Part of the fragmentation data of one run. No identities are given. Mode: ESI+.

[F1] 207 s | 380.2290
(136.0611 1.00)
(137.0631 0.10)
(152.0571 0.13)
(156.1392 0.05)
(211.0655 0.04)
(348.2055 0.08)
(380.2284 0.14)

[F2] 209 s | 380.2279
(136.0614 1.00)
(137.0635 0.07)
(152.0560 0.20)
(211.0620 0.06)
(348.2039 0.08)
(380.2308 0.13)

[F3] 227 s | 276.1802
(81.0703 0.05)
(95.0877 0.06)
(98.9763 0.06)
(119.0335 0.05)
(132.0459 0.05)
(136.0616 1.00)
(137.0603 0.08)
(158.0645 0.08)
(159.0660 0.07)
(174.0550 0.07)
(175.0613 0.05)
(176.9885 0.04)
(180.1737 0.06)
(184.1690 0.05)
(198.0914 0.06)
(210.1492 0.06)
(216.1021 0.05)
(232.1568 0.08)
(240.1969 0.06)
(258.1492 0.15)
(258.2040 0.12)
(276.1830 0.20)

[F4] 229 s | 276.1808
(95.0868 0.04)
(98.9761 0.07)
(130.0647 0.06)
(136.0612 1.00)
(137.0641 0.04)
(160.0789 0.04)
(188.0708 0.06)
(232.1559 0.06)
(258.1486 0.09)
(258.2057 0.15)
(260.1689 0.06)
(276.1822 0.11)

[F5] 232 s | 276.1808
(85.1028 0.05)
(96.0164 0.05)
(98.9769 0.08)
(122.0611 0.05)
(123.0818 0.04)
(136.0619 1.00)
(137.0601 0.07)
(142.9526 0.06)
(153.0617 0.06)
(154.1227 0.06)
(172.0775 0.05)
(191.0382 0.05)
(192.1741 0.06)
(192.9621 0.04)
(200.0671 0.05)
(210.1778 0.06)
(232.1562 0.08)
(258.2068 0.19)
(276.1797 0.10)

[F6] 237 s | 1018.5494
(213.0864 0.24)
(229.1195 0.12)
(298.1401 0.14)
(298.1732 0.11)
(316.1529 0.26)
(326.1708 0.52)
(327.1746 0.15)
(397.2439 0.10)
(425.2391 0.41)
(426.2393 0.13)
(429.2337 0.16)
(508.2782 0.11)
(590.3163 0.59)
(591.3173 0.24)
(623.3004 0.09)
(641.3135 0.18)
(736.3921 0.15)
(754.4000 0.26)
(755.3958 0.10)
(853.4688 0.30)
(854.4717 0.10)
(1018.5456 1.00)

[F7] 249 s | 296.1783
(98.9754 0.05)
(123.0785 0.06)
(135.1154 0.04)
(136.0610 1.00)
(137.0629 0.15)
(155.1077 0.04)
(159.0673 0.16)
(160.9951 0.05)
(169.1108 0.05)
(196.1329 0.06)
(202.1084 0.05)
(210.0964 0.08)
(212.1643 0.04)
(216.1224 0.07)
(236.1667 0.04)
(256.9637 0.06)
(266.1781 0.08)

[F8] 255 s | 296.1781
(97.1026 0.05)
(119.0339 0.06)
(120.0789 0.08)
(123.0801 0.05)
(136.0610 1.00)
(137.0643 0.09)
(155.0975 0.05)
(158.0818 0.05)
(159.0672 0.35)
(163.1116 0.06)
(164.1437 0.08)
(177.0976 0.04)
(185.0801 0.04)
(210.0889 0.13)
(210.1503 0.05)
(244.1201 0.04)
(253.1284 0.07)
(262.1822 0.04)
(266.1719 0.05)
(276.0977 0.04)

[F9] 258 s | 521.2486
(198.0754 0.07)
(200.0912 0.06)
(228.0867 0.11)
(246.0972 0.12)
(276.1575 1.00)
(277.1641 0.14)

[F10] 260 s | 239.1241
(98.9752 1.00)
(116.9852 0.12)
(139.9993 0.08)
(158.9962 0.11)

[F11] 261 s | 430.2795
(154.1220 0.10)
(155.1064 0.06)
(166.1203 0.07)
(168.1387 0.06)
(172.1326 0.10)
(184.1323 0.24)
(186.1489 0.08)
(210.1482 0.09)
(222.1478 0.04)
(240.1588 0.16)
(258.1691 1.00)
(259.1717 0.10)
(430.2801 0.43)

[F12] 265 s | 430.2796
(154.1223 0.06)
(155.1055 0.06)
(166.1224 0.08)
(168.1383 0.07)
(172.1319 0.05)
(184.1324 0.17)
(186.1487 0.08)
(210.1485 0.09)
(240.1604 0.10)
(258.1690 1.00)
(259.1730 0.09)
(430.2798 0.42)

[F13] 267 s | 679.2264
(350.0989 0.78)
(351.1020 0.18)
(352.1144 1.00)
(353.1177 0.19)

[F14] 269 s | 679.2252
(350.0993 1.00)
(351.1036 0.20)
(352.1145 0.72)
(353.1181 0.13)

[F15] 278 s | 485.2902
(145.1002 0.04)
(158.0810 0.13)
(159.1157 0.06)
(199.1488 0.08)
(209.1326 0.15)
(211.1479 0.05)
(213.1635 0.13)
(225.1628 0.06)
(227.1418 0.15)
(227.1798 0.07)
(228.1484 0.04)
(241.1939 0.06)
(319.2419 0.15)
(320.2458 0.07)
(337.2527 0.34)
(338.2556 0.11)
(412.2834 1.00)
(413.2868 0.27)
(414.2900 0.05)
(430.2961 0.13)
(468.2396 0.07)
(470.2875 0.09)

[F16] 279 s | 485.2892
(107.0865 0.07)
(147.1160 0.05)
(158.0794 0.11)
(159.1164 0.08)
(169.1022 0.06)
(199.1481 0.08)
(209.1318 0.15)
(213.1626 0.08)
(225.1635 0.08)
(227.1429 0.15)
(227.1785 0.09)
(241.1929 0.09)
(295.2408 0.06)
(319.2412 0.27)
(320.2422 0.07)
(337.2521 0.56)
(338.2563 0.17)
(412.2838 1.00)
(413.2862 0.36)
(430.2952 0.23)
(468.2414 0.06)
(470.2911 0.09)

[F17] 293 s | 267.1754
(136.0613 1.00)
(144.1041 0.08)
(145.1101 0.10)
(159.0689 0.04)
(172.1164 0.05)

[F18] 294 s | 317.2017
(70.0668 0.04)
(79.0557 0.06)
(98.9760 0.07)
(131.0920 0.04)
(136.0612 1.00)
(137.0649 0.08)
(140.1098 0.05)
(152.0554 0.12)
(158.0575 0.05)
(159.0754 0.07)
(185.1236 0.06)
(192.1386 0.05)
(214.9521 0.05)
(216.9512 0.04)
(240.1929 0.07)
(256.9648 0.07)
(258.1474 0.04)
(262.1795 0.08)
(270.9444 0.05)
(280.1909 0.13)
(302.1797 0.05)
(302.1949 0.06)

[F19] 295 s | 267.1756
(119.0337 0.07)
(136.0611 1.00)
(145.1131 0.06)
(172.1136 0.05)

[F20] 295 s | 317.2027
(77.0372 0.05)
(110.0612 0.07)
(119.0837 0.06)
(135.0770 0.05)
(136.0613 1.00)
(136.9348 0.05)
(137.0674 0.12)
(150.1111 0.05)
(151.0708 0.06)
(152.0560 0.17)
(164.0941 0.06)
(172.0749 0.05)
(178.0942 0.06)
(188.0690 0.05)
(196.1430 0.05)
(217.1297 0.05)
(232.0956 0.08)
(237.1150 0.06)
(257.1080 0.05)
(280.1876 0.06)
(284.1814 0.07)
(298.1996 0.16)

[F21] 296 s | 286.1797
(109.0999 0.35)
(159.0687 0.19)
(160.0754 0.23)
(170.0590 0.12)
(172.0772 0.15)
(175.0152 0.36)
(175.0618 0.34)
(183.0651 0.15)
(184.0760 0.36)
(184.1120 0.11)
(191.0816 0.10)
(197.0832 0.12)
(212.1066 0.13)
(227.0979 0.09)
(240.2339 0.26)
(241.2354 0.10)
(268.0956 1.00)
(268.1701 0.28)
(269.0995 0.19)
(270.1065 0.09)
(271.1351 0.10)
(286.1793 0.92)

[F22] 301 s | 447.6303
(136.0608 0.14)
(152.0543 0.05)
(268.0958 0.71)
(269.0992 0.16)
(280.0638 0.24)
(281.0674 0.04)
(298.0750 0.16)
(305.0804 1.00)
(306.0812 0.07)
(314.0852 0.69)
(315.0894 0.05)
(324.0532 0.08)
(342.0637 0.05)

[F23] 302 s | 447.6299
(136.0614 0.14)
(152.0555 0.11)
(268.0955 0.88)
(269.1002 0.16)
(280.0633 0.16)
(281.0683 0.06)
(298.0742 0.23)
(305.0794 1.00)
(306.0828 0.07)
(314.0843 0.71)
(315.0866 0.08)
(316.0873 0.08)
(324.0551 0.06)
(342.0659 0.07)

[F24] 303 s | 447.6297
(136.0611 0.10)
(152.0554 0.19)
(268.0950 0.87)
(269.0984 0.13)
(280.0628 0.27)
(298.0736 0.15)
(305.0797 1.00)
(306.0834 0.09)
(314.0838 0.62)
(316.0832 0.08)
(324.0533 0.09)

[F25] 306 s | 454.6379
(258.1700 0.08)
(268.0960 0.85)
(269.0999 0.14)
(280.0674 0.05)
(284.1839 0.06)
(311.1060 0.08)
(312.0879 1.00)
(313.0917 0.08)
(314.0868 0.04)
(321.0924 0.67)
(322.0995 0.11)
(340.0858 0.05)
(356.0799 0.22)
(374.0914 0.07)
(398.0921 0.34)
(416.1003 0.06)

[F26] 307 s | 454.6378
(210.1468 0.06)
(258.1697 0.08)
(268.0966 0.69)
(269.0997 0.15)
(276.1596 0.05)
(277.1632 0.06)
(280.0654 0.09)
(284.1833 0.05)
(286.1049 0.06)
(298.0727 0.10)
(305.0834 0.06)
(311.1068 0.05)
(312.0876 1.00)
(313.0911 0.10)
(314.0840 0.05)
(321.0924 0.67)
(322.0996 0.10)
(356.0800 0.23)
(374.0864 0.06)
(398.0893 0.27)

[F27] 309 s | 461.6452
(136.0612 0.20)
(138.1243 0.06)
(200.0826 0.14)
(202.1014 0.06)
(218.0932 0.17)
(220.1094 0.06)
(258.1641 0.07)
(268.0964 0.42)
(269.1014 0.08)
(274.1203 0.10)
(292.1294 0.40)
(305.0813 0.08)
(310.1078 0.09)
(311.1098 0.07)
(312.0912 0.10)
(314.0891 0.05)
(319.0959 1.00)
(320.0964 0.10)
(321.0919 0.14)
(328.1013 0.39)
(356.0810 0.07)
(454.6873 0.07)

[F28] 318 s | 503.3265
(244.1687 1.00)
(245.1718 0.15)
(260.1637 0.78)
(261.1671 0.15)

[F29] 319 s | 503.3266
(244.1685 1.00)
(245.1716 0.18)
(260.1636 0.83)
(261.1676 0.13)

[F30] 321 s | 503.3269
(242.1537 0.04)
(244.1686 1.00)
(245.1718 0.16)
(260.1633 0.82)
(261.1671 0.14)

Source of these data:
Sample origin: Pseudomonas aeruginosa
Instrument: impact
Porcine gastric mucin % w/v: 0.5
Time: 72 h
Medium: Soothill artificial sputum medium
Setting: static 24-well plate, 37 C
Strain: PAO1
Project: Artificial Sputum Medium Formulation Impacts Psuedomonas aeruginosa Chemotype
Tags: artificial sputum medium, ASM, Biofilm
